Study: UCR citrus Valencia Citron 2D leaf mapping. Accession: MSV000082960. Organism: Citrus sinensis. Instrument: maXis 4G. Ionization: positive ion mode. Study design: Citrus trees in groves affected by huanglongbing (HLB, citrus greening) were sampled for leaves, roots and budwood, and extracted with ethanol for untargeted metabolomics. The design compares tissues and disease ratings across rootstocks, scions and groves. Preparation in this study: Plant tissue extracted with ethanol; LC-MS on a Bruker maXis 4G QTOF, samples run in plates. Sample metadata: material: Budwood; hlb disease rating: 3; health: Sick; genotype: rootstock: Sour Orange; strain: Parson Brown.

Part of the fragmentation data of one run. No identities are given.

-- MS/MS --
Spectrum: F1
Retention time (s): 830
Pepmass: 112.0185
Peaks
(112.0202,24)
(109.0192,44)
(107.0122,24)
(106.0146,72)
(100.0147,31)
(98.0071,47)
(97.0080,100)
(89.0047,33)
(88.0041,25)
(84.9982,19)

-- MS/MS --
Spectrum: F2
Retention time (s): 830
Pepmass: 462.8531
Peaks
(461.0052,10)
(460.3102,12)
(308.8993,13)
(302.8890,11)
(298.8679,10)
(226.9501,76)
(186.8825,11)
(158.9640,100)
(107.9690,11)
(90.9737,16)

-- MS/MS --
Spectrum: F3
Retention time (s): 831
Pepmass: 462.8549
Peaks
(461.3164,14)
(392.9627,13)
(330.8525,12)
(326.8662,15)
(294.9448,13)
(281.8304,15)
(227.9570,11)
(226.9509,100)
(158.9629,33)
(90.9764,56)

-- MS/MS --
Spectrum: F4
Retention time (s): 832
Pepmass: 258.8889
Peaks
(243.0641,6)
(234.8790,7)
(219.8599,7)
(203.8169,9)
(202.0385,7)
(201.2010,7)
(198.1093,9)
(190.9017,6)
(134.0724,8)
(90.9780,100)

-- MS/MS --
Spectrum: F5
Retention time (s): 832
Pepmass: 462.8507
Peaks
(461.2002,15)
(392.7784,15)
(337.1053,22)
(226.9510,100)
(221.9479,12)
(184.8908,16)
(158.9610,50)
(146.9130,13)
(140.9725,13)
(90.9767,61)

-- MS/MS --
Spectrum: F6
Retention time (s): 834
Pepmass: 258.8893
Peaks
(257.1653,8)
(257.0906,7)
(240.1211,6)
(208.9118,9)
(132.9656,6)
(131.0903,6)
(124.0794,5)
(123.1174,5)
(91.9799,6)
(90.9767,100)

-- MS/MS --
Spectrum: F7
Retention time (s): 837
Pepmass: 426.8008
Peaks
(425.2401,8)
(409.1706,8)
(382.3314,8)
(356.1463,9)
(226.9543,15)
(216.9814,10)
(189.0750,9)
(186.8863,9)
(184.8862,10)
(90.9768,100)

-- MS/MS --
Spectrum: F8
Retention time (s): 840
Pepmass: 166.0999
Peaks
(166.1004,100)
(148.0817,21)
(125.0819,20)
(124.0880,28)
(124.0592,10)
(123.0895,9)
(118.9784,15)
(106.9258,8)
(83.0583,8)
(82.9483,8)

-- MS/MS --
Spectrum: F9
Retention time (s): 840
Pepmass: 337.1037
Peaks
(337.1023,100)
(335.1439,10)
(320.1602,12)
(296.3326,14)
(208.9643,13)
(190.9749,12)
(190.9009,10)
(165.9222,10)
(132.9948,11)
(80.9485,10)

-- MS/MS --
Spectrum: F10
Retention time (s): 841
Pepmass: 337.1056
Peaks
(337.1057,100)
(278.9357,4)
(253.0868,4)
(252.8712,7)
(200.9516,3)
(200.0004,4)
(166.0006,3)
(136.0976,4)
(113.0581,4)
(90.9776,7)

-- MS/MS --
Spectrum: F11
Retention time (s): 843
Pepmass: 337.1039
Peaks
(337.1042,100)
(278.2603,5)
(237.1469,4)
(218.8716,4)
(184.8866,7)
(175.9425,4)
(167.9204,5)
(119.9570,5)
(107.9654,4)
(90.9740,6)

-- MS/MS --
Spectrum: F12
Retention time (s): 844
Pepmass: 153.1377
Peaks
(153.1364,100)
(134.0629,16)
(125.0807,18)
(124.0912,11)
(111.0905,6)
(111.0174,12)
(96.9498,12)

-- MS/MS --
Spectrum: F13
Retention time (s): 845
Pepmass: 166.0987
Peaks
(166.0993,100)
(149.0766,11)
(148.0822,22)
(138.1053,14)
(126.0805,8)
(125.0828,24)
(124.0837,26)
(107.0649,8)
(85.0755,8)
(80.9477,22)

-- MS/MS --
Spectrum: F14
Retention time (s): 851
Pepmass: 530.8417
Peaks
(487.7987,8)
(352.7992,9)
(316.8611,9)
(243.9449,9)
(231.0738,8)
(226.9528,100)
(216.9221,10)
(158.9644,37)
(90.9772,11)
(82.9423,8)

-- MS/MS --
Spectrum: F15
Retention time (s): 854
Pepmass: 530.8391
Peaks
(528.6269,9)
(485.9175,9)
(284.7552,9)
(226.9502,100)
(202.1465,8)
(197.0332,12)
(190.9011,7)
(158.9644,29)
(107.9656,10)
(90.9776,59)

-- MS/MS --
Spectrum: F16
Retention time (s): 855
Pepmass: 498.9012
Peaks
(495.8219,20)
(438.2636,19)
(430.9072,17)
(362.9503,23)
(362.9076,16)
(294.9356,16)
(284.8135,24)
(226.9528,86)
(222.9133,23)
(158.9648,100)

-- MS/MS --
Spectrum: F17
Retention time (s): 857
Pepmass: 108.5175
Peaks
(92.0502,100)

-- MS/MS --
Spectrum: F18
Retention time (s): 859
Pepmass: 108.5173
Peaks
(93.0455,100)

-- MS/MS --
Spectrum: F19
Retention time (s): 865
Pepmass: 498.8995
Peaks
(457.2832,8)
(430.9102,16)
(362.9428,13)
(362.9252,11)
(285.8142,8)
(227.9528,14)
(226.9519,100)
(158.9628,45)
(101.0719,7)
(90.9768,32)

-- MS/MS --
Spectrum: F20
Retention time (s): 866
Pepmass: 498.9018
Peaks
(362.9262,21)
(357.1922,7)
(296.0029,6)
(252.8766,11)
(226.9525,100)
(208.0185,7)
(177.8519,8)
(162.9982,6)
(158.9636,40)
(90.9759,23)

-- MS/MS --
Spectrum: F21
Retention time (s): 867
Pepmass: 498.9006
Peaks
(430.9037,9)
(362.9261,26)
(327.8867,9)
(294.9454,10)
(227.9541,10)
(226.9523,100)
(216.9305,9)
(184.8865,9)
(158.9619,35)
(90.9777,15)

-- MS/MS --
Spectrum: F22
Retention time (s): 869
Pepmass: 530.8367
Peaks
(530.8361,6)
(362.9286,6)
(332.9176,5)
(326.9426,6)
(294.9386,17)
(227.9559,9)
(226.9508,100)
(216.9240,6)
(172.0727,5)
(158.9618,24)

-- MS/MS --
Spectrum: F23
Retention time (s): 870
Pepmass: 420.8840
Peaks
(354.8949,14)
(352.8991,15)
(308.9000,19)
(265.0169,12)
(226.9537,53)
(218.9176,14)
(216.9260,100)
(216.8881,12)
(90.9771,39)
(80.9482,27)

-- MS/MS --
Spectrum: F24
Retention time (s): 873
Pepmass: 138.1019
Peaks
(138.1042,100)
(122.0821,3)
(115.9619,4)

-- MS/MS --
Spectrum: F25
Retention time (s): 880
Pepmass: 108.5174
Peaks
(107.0151,20)
(106.0144,27)
(99.9695,6)
(98.0146,100)
(97.0124,11)
(96.0088,23)
(95.0112,7)
(90.9482,6)
(89.0042,7)
(88.0039,27)

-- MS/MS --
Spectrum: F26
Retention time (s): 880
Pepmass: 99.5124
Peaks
(98.0072,17)
(97.1194,2)
(97.0386,2)
(97.0093,100)
(92.9491,2)
(89.0010,5)
(88.0047,45)
(78.9997,2)

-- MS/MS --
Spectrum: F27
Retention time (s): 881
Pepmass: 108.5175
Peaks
(107.0167,15)
(106.0144,28)
(105.0137,13)
(98.9500,9)
(98.0133,100)
(97.0088,11)
(96.0106,64)
(87.0047,57)
(83.8863,8)
(77.9997,10)

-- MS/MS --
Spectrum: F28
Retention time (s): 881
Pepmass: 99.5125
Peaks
(98.0063,19)
(97.0997,2)
(97.0521,3)
(97.0091,100)
(96.0088,4)
(90.9430,3)
(89.0012,4)
(88.0055,27)
(87.0054,11)
(78.9999,2)

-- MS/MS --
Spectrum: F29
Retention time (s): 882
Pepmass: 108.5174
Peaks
(105.0152,6)
(104.0350,7)
(102.9480,5)
(98.0148,29)
(97.0092,6)
(96.0093,73)
(95.9772,5)
(88.0224,5)
(87.0041,100)
(86.0062,5)

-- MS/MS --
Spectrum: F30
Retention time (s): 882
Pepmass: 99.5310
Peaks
(98.0048,23)
(97.0104,100)
(96.0104,19)
(89.0041,9)
(88.0240,17)
(88.0054,38)
(87.0344,5)
(87.0035,30)
(82.0189,4)
(76.9350,3)

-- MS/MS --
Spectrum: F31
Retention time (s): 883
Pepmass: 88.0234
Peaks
(86.0057,93)
(77.9995,63)
(77.9671,100)

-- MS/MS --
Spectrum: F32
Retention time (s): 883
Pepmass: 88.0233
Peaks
(86.0082,100)
(78.0003,68)

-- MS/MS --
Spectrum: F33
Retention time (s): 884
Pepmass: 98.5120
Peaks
(97.0105,30)
(96.0085,100)
(91.9485,2)
(90.9465,3)
(87.0046,88)
(78.0014,7)

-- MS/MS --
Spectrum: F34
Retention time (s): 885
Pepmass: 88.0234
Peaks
(86.0066,100)
(77.0010,56)
(74.9345,46)

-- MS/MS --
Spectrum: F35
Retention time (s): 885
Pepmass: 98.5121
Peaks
(97.0104,5)
(96.0096,98)
(95.0124,4)
(94.9940,3)
(90.9486,3)
(88.0059,10)
(87.0036,100)
(86.0056,5)
(82.9956,6)
(77.9984,6)

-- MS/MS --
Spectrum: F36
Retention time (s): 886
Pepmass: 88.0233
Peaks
(88.0240,12)
(86.0076,100)
(82.9958,11)
(77.9972,38)
(76.9576,12)
(74.9359,8)

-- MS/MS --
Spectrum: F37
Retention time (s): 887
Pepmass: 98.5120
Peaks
(96.0098,100)
(95.0130,8)
(91.9174,1)
(90.9471,6)
(90.0535,2)
(88.0036,3)
(87.0635,1)
(87.0040,99)
(86.0063,7)
(77.9985,6)

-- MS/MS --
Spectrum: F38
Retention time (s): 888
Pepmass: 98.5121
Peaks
(97.0094,7)
(96.0096,100)
(95.9663,2)
(95.0103,2)
(90.9476,9)
(88.0055,2)
(87.1169,2)
(87.0046,91)
(86.0068,5)
(78.0001,6)

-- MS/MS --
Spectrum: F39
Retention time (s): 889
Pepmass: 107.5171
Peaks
(97.0089,5)
(96.1245,6)
(96.0098,29)
(95.0115,100)
(93.0132,8)
(87.0046,9)
(86.0068,47)
(77.0019,11)

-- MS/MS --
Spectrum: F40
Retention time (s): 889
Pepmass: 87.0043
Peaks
(87.0049,90)
(77.0020,44)
(76.5142,100)

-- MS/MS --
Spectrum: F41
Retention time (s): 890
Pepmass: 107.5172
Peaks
(106.0165,8)
(96.0110,21)
(95.0304,16)
(95.0116,100)
(93.0223,11)
(88.9496,3)
(87.0059,23)
(86.0043,65)
(77.9988,10)
(76.9998,13)

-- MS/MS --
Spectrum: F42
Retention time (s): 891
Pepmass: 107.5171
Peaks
(98.0975,15)
(98.0129,14)
(97.9526,20)
(96.0071,24)
(95.1001,12)
(95.0112,49)
(94.0138,14)
(87.0053,36)
(86.0066,100)
(77.0036,16)

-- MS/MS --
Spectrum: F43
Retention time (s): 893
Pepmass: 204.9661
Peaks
(192.0374,100)
(186.9572,21)
(185.0629,38)
(181.9527,33)
(180.9336,18)
(172.0342,18)
(170.0206,25)
(158.9574,17)
(146.0339,21)
(128.9455,17)

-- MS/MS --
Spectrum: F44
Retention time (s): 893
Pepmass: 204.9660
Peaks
(192.0369,100)
(191.0553,24)
(186.9607,17)
(183.0334,15)
(181.9427,23)
(175.0345,17)
(174.0274,19)
(172.0228,23)
(160.0146,28)
(131.9762,15)

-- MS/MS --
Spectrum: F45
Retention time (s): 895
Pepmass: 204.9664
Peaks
(204.9646,60)
(197.9375,54)
(194.9449,36)
(192.0371,92)
(185.0614,100)
(172.0276,76)
(160.0144,53)
(152.0152,44)
(131.9718,35)
(127.0155,44)

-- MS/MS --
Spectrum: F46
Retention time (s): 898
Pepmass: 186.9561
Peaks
(181.9506,100)
(167.9565,17)
(163.9391,35)
(159.9673,25)
(154.9651,19)
(135.9449,34)
(118.9395,29)
(116.9738,34)
(114.9716,28)
(107.9523,28)

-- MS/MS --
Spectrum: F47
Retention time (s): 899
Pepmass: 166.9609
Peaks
(162.9621,12)
(143.9958,59)
(142.9615,9)
(124.0888,11)
(122.9738,10)
(120.9738,12)
(102.9712,37)
(99.9516,11)
(85.9630,11)
(84.9598,100)

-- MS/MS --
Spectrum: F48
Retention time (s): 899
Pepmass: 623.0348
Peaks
(623.0406,87)
(545.9766,38)
(544.7263,53)
(372.9815,44)
(267.9368,34)
(247.9305,100)
(245.9361,60)
(208.9669,41)
(186.9641,36)
(125.9873,48)

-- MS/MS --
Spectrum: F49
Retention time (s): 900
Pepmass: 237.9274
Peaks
(231.9327,13)
(213.9196,100)
(213.8123,10)
(203.9349,33)
(195.9135,13)
(186.9354,23)
(169.9297,27)
(168.9263,22)
(160.9096,18)
(150.9156,10)

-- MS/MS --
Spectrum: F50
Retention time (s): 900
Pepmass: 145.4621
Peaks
(140.0287,12)
(138.9529,10)
(130.0100,25)
(128.9486,18)
(127.9396,15)
(124.9656,8)
(122.0199,100)
(121.9640,11)
(102.9705,16)
(84.9599,59)

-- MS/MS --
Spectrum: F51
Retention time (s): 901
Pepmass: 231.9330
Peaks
(230.0903,100)
(226.9538,13)
(224.9305,11)
(211.9205,12)
(209.9507,15)
(204.9462,14)
(202.0586,10)
(188.0445,13)
(168.9244,13)
(134.9544,10)
